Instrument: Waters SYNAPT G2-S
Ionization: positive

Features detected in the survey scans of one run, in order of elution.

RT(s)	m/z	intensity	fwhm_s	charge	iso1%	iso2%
675	277.104	3.3e2	152	-	-	-
675	156.080	3.3e2	63	-	-	-
675	269.138	2.1e2	61	-	-	-
678	611.422	1.3e3	25	-	-	-
678	608.945	8.4e2	16	-	-	-
678	556.859	3.7e2	109	-	-	-
678	395.235	3.3e2	21	-	-	-
678	228.232	3.1e2	73	-	-	-
683	174.128	1.1e3	169	-	-	-
683	610.184	7.5e2	124	-	-	-
683	350.256	6.5e2	35	-	-	-
683	377.120	6.3e2	230	-	-	-
683	227.126	5.1e2	89	-	-	-
683	167.079	4.6e2	43	-	-	-
683	844.783	2.8e2	20	-	-	-
683	258.139	2.8e2	68	-	-	-
683	672.768	2.5e2	32	-	-	-
683	740.748	2.5e2	40	-	-	-
686	234.894	7.1e2	133	-	-	-
686	164.119	6.7e2	144	-	-	-
686	787.579	6.6e2	28	-	-	-
686	455.312	4.4e2	16	-	-	-
686	327.251	4.4e2	25	-	-	-
686	733.552	3.9e2	28	-	-	-
686	640.825	2.8e2	36	-	-	-
686	808.734	2.3e2	36	-	-	-
686	760.812	2.3e2	40	-	-	-
690	761.565	7.0e2	41	-	-	-
690	149.083	5.4e2	152	-	-	-
690	787.549	5.0e2	12	-	-	-
690	204.124	4.6e2	71	-	-	-
690	776.794	3.6e2	104	-	-	-
690	438.855	3.5e2	84	-	-	-
690	705.499	3.4e2	61	-	-	-
690	299.183	3.2e2	101	-	-	-
690	733.537	3.2e2	48	-	-	-
690	360.364	2.6e2	44	-	-	-
690	183.095	2.5e2	69	-	-	-
690	172.112	2.5e2	71	-	-	-
690	386.842	2.4e2	44	-	-	-
690	801.691	2.3e2	61	-	-	-
690	537.353	2.2e2	36	-	-	-
695	122.097	1.9e3	229	-	-	-
695	677.437	1.9e3	25	-	-	-
695	245.136	5.2e2	213	-	-	-
695	638.465	5.1e2	21	-	-	-
695	259.115	5.0e2	99	-	-	-
695	155.155	4.8e2	68	-	-	-
695	750.779	3.7e2	89	-	-	-
695	199.095	3.6e2	101	-	-	-
695	262.180	3.0e2	84	-	-	-
695	192.138	2.7e2	64	-	-	-
695	130.160	2.4e2	23	-	-	-
695	345.184	2.4e2	28	-	-	-
695	235.131	2.1e2	25	-	-	-
695	218.139	1.9e2	32	-	-	-
695	706.514	1.8e2	35	-	-	-
698	273.094	1.6e3	257	1	21	-
698	640.443	1.3e3	12	-	-	-
698	245.100	1.3e3	225	-	-	-
698	150.103	9.2e2	238	-	-	-
698	111.092	9.1e2	217	-	-	-
698	140.082	3.4e2	40	-	-	-
698	162.113	3.2e2	56	-	-	-
698	692.828	3.1e2	32	-	-	-
698	284.331	3.1e2	72	-	-	-
698	184.112	3.0e2	88	-	-	-
698	803.649	2.7e2	53	-	-	-
698	192.124	2.6e2	28	-	-	-
698	465.173	2.6e2	36	-	-	-
698	200.237	1.7e2	23	-	-	-
703	367.151	7.8e2	21	-	-	-
703	144.081	6.6e2	136	-	-	-
703	634.873	6.3e2	134	-	-	-
703	152.107	3.2e2	64	-	-	-
703	175.085	2.7e2	63	-	-	-
703	630.786	2.7e2	89	-	-	-
703	207.123	2.2e2	36	-	-	-
706	109.077	9.2e2	177	-	-	-
706	153.114	4.0e2	189	-	-	-
706	153.067	3.5e2	77	-	-	-
706	194.130	3.4e2	104	-	-	-
706	240.004	3.0e2	73	-	-	-
706	271.116	3.0e2	79	-	-	-
706	557.094	2.8e2	23	-	-	-
706	409.271	2.8e2	20	-	-	-
706	231.135	2.5e2	56	-	-	-
711	315.178	9.9e2	225	-	-	-
711	802.798	6.0e2	105	-	-	-
711	831.686	4.7e2	61	-	-	-
711	150.092	3.9e2	97	-	-	-
711	232.170	3.7e2	35	-	-	-
711	164.108	3.3e2	71	-	-	-
711	400.820	3.0e2	33	-	-	-
711	206.191	2.4e2	61	-	-	-
715	469.327	8.9e2	20	-	-	-
715	485.300	7.7e2	32	-	-	-
715	373.120	7.5e2	36	-	-	-
715	377.211	4.1e2	51	-	-	-
715	376.215	3.3e2	53	-	-	-
715	257.100	3.1e2	84	-	-	-
715	293.171	3.0e2	31	-	-	-
715	401.139	2.9e2	97	-	-	-
715	464.859	2.4e2	48	-	-	-
718	631.112	2.7e3	12	-	-	-
718	632.113	2.1e3	12	-	-	-
718	230.248	1.6e3	137	-	-	-
718	633.109	1.2e3	12	-	-	-
718	669.462	6.8e2	16	-	-	-
718	666.984	6.0e2	15	-	-	-
718	130.066	5.9e2	180	-	-	-
718	666.817	5.1e2	68	-	-	-
718	353.207	3.7e2	63	-	-	-
718	104.071	3.3e2	64	-	-	-
718	126.078	3.0e2	56	-	-	-
718	192.174	2.9e2	40	-	-	-
718	217.145	2.4e2	43	-	-	-
723	638.213	9.0e2	16	-	-	-
723	259.152	5.3e2	68	-	-	-
723	151.123	5.1e2	125	-	-	-
723	750.789	3.2e2	33	-	-	-
723	203.128	3.0e2	104	-	-	-
723	546.821	2.8e2	147	-	-	-
723	338.108	2.5e2	89	-	-	-
723	327.381	2.1e2	53	-	-	-
723	108.949	1.8e2	25	-	-	-
726	705.130	2.1e3	23	1	70	59
726	357.147	1.1e3	56	1	26	-
726	354.284	1.0e3	225	-	-	-
726	331.208	8.4e2	89	-	-	-
726	139.087	4.7e2	238	-	-	-
726	343.171	4.5e2	48	-	-	-
726	272.154	4.1e2	49	-	-	-
726	270.977	4.0e2	185	-	-	-
726	167.118	3.9e2	157	-	-	-
726	166.109	3.8e2	222	-	-	-
726	135.092	3.2e2	117	-	-	-
726	750.779	2.9e2	36	-	-	-
726	100.076	2.8e2	101	-	-	-
726	124.076	2.6e2	64	-	-	-
731	139.123	4.9e2	137	-	-	-
731	789.631	3.0e2	101	-	-	-
731	425.132	2.6e2	32	-	-	-
731	136.076	2.5e2	28	-	-	-
731	307.187	2.4e2	44	-	-	-
731	658.793	2.4e2	36	-	-	-
731	422.882	2.2e2	33	-	-	-
731	126.086	2.1e2	20	-	-	-
731	188.130	1.8e2	25	-	-	-
734	158.097	1.3e3	225	-	-	-
734	174.128	1.1e3	144	-	-	-
734	282.222	9.1e2	88	-	-	-
734	152.118	7.9e2	61	-	-	-
734	355.156	3.8e2	20	-	-	-
734	166.134	3.7e2	152	-	-	-
734	430.242	3.7e2	76	-	-	-
734	165.102	3.4e2	99	-	-	-
734	389.095	2.0e2	32	-	-	-
734	143.960	1.8e2	31	-	-	-
739	123.092	1.5e3	237	-	-	-
739	166.098	8.2e2	237	-	-	-
739	174.082	6.5e2	192	-	-	-
739	333.335	3.9e2	109	-	-	-
739	786.828	3.4e2	28	-	-	-
743	279.093	1.9e3	229	-	-	-
743	831.677	4.9e2	40	-	-	-
743	355.150	4.9e2	28	-	-	-
743	179.118	4.3e2	210	-	-	-
743	352.103	4.1e2	64	-	-	-
743	134.097	4.1e2	96	-	-	-
743	283.224	4.0e2	64	-	-	-
743	371.125	3.6e2	28	-	-	-
743	553.377	3.5e2	28	-	-	-
743	249.048	3.3e2	32	-	-	-
743	180.102	2.7e2	40	-	-	-
743	747.552	2.6e2	28	-	-	-
746	537.354	2.7e3	12	-	-	-
746	215.089	8.9e2	249	-	-	-
746	150.128	5.9e2	213	-	-	-
746	449.199	5.1e2	127	-	-	-
746	650.852	4.3e2	40	-	-	-
746	133.077	4.0e2	117	-	-	-
746	844.776	3.2e2	48	-	-	-
746	193.109	2.9e2	36	-	-	-
746	803.657	2.7e2	32	-	-	-
746	262.114	2.5e2	43	-	-	-
746	292.072	2.5e2	40	-	-	-
746	379.909	2.5e2	28	-	-	-
746	165.049	2.4e2	56	-	-	-
751	179.064	1.3e3	250	1	18	-
751	304.300	5.9e2	33	-	-	-
751	588.805	4.1e2	84	-	-	-
751	181.109	3.3e2	76	-	-	-
751	380.900	3.1e2	40	-	-	-
751	808.741	3.1e2	41	-	-	-
751	221.164	3.1e2	56	-	-	-
751	181.096	2.7e2	72	-	-	-
754	257.136	1.7e3	205	-	-	-
754	381.109	8.1e2	117	-	-	-
754	187.094	7.4e2	28	-	-	-
